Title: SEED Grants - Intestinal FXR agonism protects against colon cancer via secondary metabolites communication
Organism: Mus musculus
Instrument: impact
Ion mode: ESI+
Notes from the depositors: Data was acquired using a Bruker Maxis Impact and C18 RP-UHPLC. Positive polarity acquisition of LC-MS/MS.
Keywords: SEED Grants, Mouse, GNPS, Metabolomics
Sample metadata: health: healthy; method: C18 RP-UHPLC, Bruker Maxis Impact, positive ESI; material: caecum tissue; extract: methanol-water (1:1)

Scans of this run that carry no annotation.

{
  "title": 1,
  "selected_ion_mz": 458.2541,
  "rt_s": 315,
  "msms": {"183.102": 100,"184.106": 13,"182.095": 11}
}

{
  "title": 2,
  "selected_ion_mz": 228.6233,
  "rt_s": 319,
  "msms": {"183.102": 100,"166.075": 30,"182.094": 18,"184.106": 17,"199.073": 17,"181.087": 9,"167.078": 8,"174.053": 6,"165.068": 6,"147.043": 5,"129.034": 4,"168.079": 4,"131.070": 3,"180.080": 3,"200.076": 3}
}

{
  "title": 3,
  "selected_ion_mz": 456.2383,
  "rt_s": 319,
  "msms": {"183.102": 100,"184.105": 14,"182.096": 12}
}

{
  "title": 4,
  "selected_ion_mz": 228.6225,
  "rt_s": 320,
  "msms": {"183.102": 100,"166.075": 37,"199.074": 28,"184.107": 23,"182.096": 18,"167.077": 12,"174.055": 10,"128.048": 8,"181.087": 7,"165.070": 7,"147.043": 7,"129.033": 5,"200.073": 5,"163.059": 4,"156.046": 4,"198.065": 3,"185.109": 3}
}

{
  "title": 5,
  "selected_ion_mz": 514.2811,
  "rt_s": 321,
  "msms": {"227.129": 100,"213.112": 82,"514.280": 81,"212.105": 25,"228.132": 15,"214.116": 14,"499.261": 10,"183.102": 6,"226.120": 6,"241.143": 6,"197.116": 6,"211.135": 6,"195.098": 3,"211.099": 3}
}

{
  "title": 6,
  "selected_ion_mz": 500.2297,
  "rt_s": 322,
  "msms": {"197.118": 100,"211.134": 91,"456.273": 63,"211.097": 41,"212.141": 24,"227.092": 16,"227.131": 15,"457.276": 15,"196.110": 10,"198.119": 10,"175.148": 10,"210.086": 10,"183.102": 9,"171.117": 9,"133.099": 7,"187.147": 7,"182.091": 6,"213.159": 6,"257.193": 6,"212.105": 6,"225.166": 6,"147.114": 6}
}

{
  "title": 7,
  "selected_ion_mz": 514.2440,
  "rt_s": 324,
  "msms": {"225.113": 100,"183.101": 24,"226.116": 15,"224.106": 12,"197.117": 11,"184.086": 6,"182.097": 4,"257.138": 4}
}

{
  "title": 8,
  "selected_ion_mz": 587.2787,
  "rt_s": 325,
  "msms": {"211.133": 100,"212.137": 13,"210.126": 11,"531.151": 4}
}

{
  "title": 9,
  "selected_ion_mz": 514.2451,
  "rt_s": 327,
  "msms": {"211.133": 100,"225.112": 67,"197.117": 36,"241.107": 19,"183.102": 18,"212.136": 15,"226.114": 15,"511.303": 13,"198.122": 9,"512.303": 7,"199.093": 6,"196.111": 6,"210.122": 6,"184.086": 5,"212.111": 4,"175.148": 4,"191.105": 4,"453.299": 4,"214.086": 4,"244.029": 4,"137.078": 4,"232.099": 4}
}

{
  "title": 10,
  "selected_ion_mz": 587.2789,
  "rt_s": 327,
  "msms": {"531.146": 100,"211.134": 81,"558.013": 28,"472.130": 17,"183.098": 16,"197.116": 15,"333.152": 14,"532.151": 14,"295.146": 13,"268.075": 12,"121.098": 12,"584.266": 11,"512.273": 11,"181.088": 11,"558.998": 11,"307.132": 11,"529.148": 10,"312.095": 10,"517.140": 10,"274.140": 9,"156.068": 9,"369.266": 9}
}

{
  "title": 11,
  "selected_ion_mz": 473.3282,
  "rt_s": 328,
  "msms": {"197.119": 100,"198.120": 61,"183.101": 50,"199.122": 23,"175.149": 19,"184.101": 16,"187.146": 14,"233.151": 14,"200.126": 9,"201.165": 9,"95.086": 8,"133.100": 7,"231.138": 7,"149.130": 7,"213.169": 7,"409.308": 6,"189.163": 6,"205.155": 6,"121.064": 5,"203.144": 5,"159.117": 5,"182.095": 5}
}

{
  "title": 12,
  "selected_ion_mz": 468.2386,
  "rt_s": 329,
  "msms": {"197.118": 100,"198.121": 15,"196.111": 12,"183.102": 6}
}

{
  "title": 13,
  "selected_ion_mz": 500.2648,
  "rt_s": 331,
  "msms": {"211.133": 100,"500.264": 60,"197.118": 60,"212.139": 26,"374.195": 23,"198.124": 13,"387.169": 8,"210.127": 8,"196.113": 7,"375.199": 5,"177.076": 5,"402.191": 4,"183.102": 3,"213.145": 3,"227.129": 3}
}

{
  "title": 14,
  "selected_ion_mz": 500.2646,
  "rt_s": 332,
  "msms": {"211.133": 100,"197.117": 53,"500.263": 46,"212.139": 26,"374.196": 18,"198.122": 12,"210.127": 9,"196.110": 8,"387.168": 7,"375.200": 6,"227.091": 5,"402.192": 4,"213.145": 3}
}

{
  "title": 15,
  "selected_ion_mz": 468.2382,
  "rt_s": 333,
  "msms": {"197.118": 100,"198.121": 14,"196.112": 10,"183.104": 8}
}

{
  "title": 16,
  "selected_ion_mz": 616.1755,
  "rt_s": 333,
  "msms": {"616.176": 100,"557.162": 35,"558.166": 13,"614.179": 6,"559.169": 2,"555.166": 2,"498.149": 2}
}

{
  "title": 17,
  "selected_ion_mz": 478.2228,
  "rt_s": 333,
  "msms": {"197.117": 100,"211.134": 66,"478.222": 29,"198.122": 14,"196.110": 12,"210.126": 7,"211.096": 6,"212.137": 5,"463.201": 3}
}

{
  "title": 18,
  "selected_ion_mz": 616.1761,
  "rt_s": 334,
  "msms": {"616.176": 100,"557.163": 43,"558.167": 15,"614.180": 6,"555.168": 3,"498.150": 3,"559.171": 2,"543.147": 1,"556.170": 1}
}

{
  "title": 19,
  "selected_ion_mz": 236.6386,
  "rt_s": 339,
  "msms": {"183.102": 100,"182.096": 27,"184.104": 12,"197.117": 9,"120.080": 5}
}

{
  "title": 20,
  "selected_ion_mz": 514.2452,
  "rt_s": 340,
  "msms": {"241.107": 100,"199.096": 62,"242.114": 28,"197.118": 16,"495.303": 14,"159.115": 10,"240.105": 9,"200.097": 8,"196.109": 8,"187.142": 7,"231.137": 7,"198.092": 6,"497.298": 5,"217.157": 5,"199.152": 5,"243.132": 5,"211.132": 5,"177.124": 4,"437.302": 4,"259.167": 4,"287.198": 4,"234.157": 4}
}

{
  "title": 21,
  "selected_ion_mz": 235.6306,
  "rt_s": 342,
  "msms": {"183.102": 100,"197.117": 38,"182.096": 16,"184.105": 16,"198.121": 8,"163.062": 6,"181.086": 5,"196.111": 4,"166.075": 4,"169.088": 3}
}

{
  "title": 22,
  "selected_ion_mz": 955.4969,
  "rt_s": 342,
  "msms": {"197.118": 100,"211.096": 95,"486.248": 41,"198.122": 15,"212.099": 15,"487.255": 14,"470.256": 11,"196.111": 11,"210.091": 9,"485.241": 6,"471.256": 3}
}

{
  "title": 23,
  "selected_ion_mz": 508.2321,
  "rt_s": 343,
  "msms": {"197.118": 100,"508.226": 21,"196.114": 12,"211.095": 11,"470.253": 11,"183.105": 5,"166.087": 5,"198.128": 4,"182.090": 4,"197.084": 3,"190.168": 3}
}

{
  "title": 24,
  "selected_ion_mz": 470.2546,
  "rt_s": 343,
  "msms": {"197.118": 100,"198.121": 33,"196.111": 29,"183.102": 20,"182.095": 5,"470.254": 4}
}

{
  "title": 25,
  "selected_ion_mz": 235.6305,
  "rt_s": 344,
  "msms": {"183.102": 100,"197.118": 35,"182.095": 25,"184.106": 15,"198.121": 9,"181.087": 5,"166.075": 4,"196.111": 4,"169.087": 3,"163.061": 3}
}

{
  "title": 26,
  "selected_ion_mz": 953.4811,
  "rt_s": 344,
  "msms": {"197.118": 100,"211.097": 24,"196.112": 15,"198.121": 12,"484.235": 5,"470.254": 4,"212.099": 3}
}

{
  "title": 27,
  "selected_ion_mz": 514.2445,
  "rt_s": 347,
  "msms": {"274.143": 100,"241.107": 92,"199.097": 53,"164.069": 23,"148.075": 17,"275.147": 17,"146.060": 15,"242.111": 12,"276.158": 9,"256.134": 8,"240.101": 7,"200.099": 7,"159.066": 4,"198.092": 4,"211.136": 3,"179.091": 3,"225.112": 3}
}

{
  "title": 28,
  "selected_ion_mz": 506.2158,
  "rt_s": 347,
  "msms": {"197.117": 100,"198.123": 25,"211.136": 15,"196.109": 15,"183.101": 11,"120.086": 10,"235.135": 10,"506.211": 9,"173.130": 8,"193.080": 7,"504.205": 7,"503.316": 7,"226.115": 7,"135.002": 7,"313.252": 6,"137.056": 6,"199.143": 6,"391.173": 6,"503.368": 6,"504.312": 6,"340.999": 6,"306.101": 5}
}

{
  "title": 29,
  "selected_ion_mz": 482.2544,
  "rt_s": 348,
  "msms": {"211.133": 100,"197.118": 87,"482.254": 51,"212.137": 18,"196.111": 15,"198.121": 13,"210.128": 10,"467.231": 5,"277.182": 4,"276.174": 3}
}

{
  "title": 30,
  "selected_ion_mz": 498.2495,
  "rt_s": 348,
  "msms": {"225.112": 100,"183.102": 37,"226.116": 14,"184.087": 10,"224.107": 9,"182.095": 4}
}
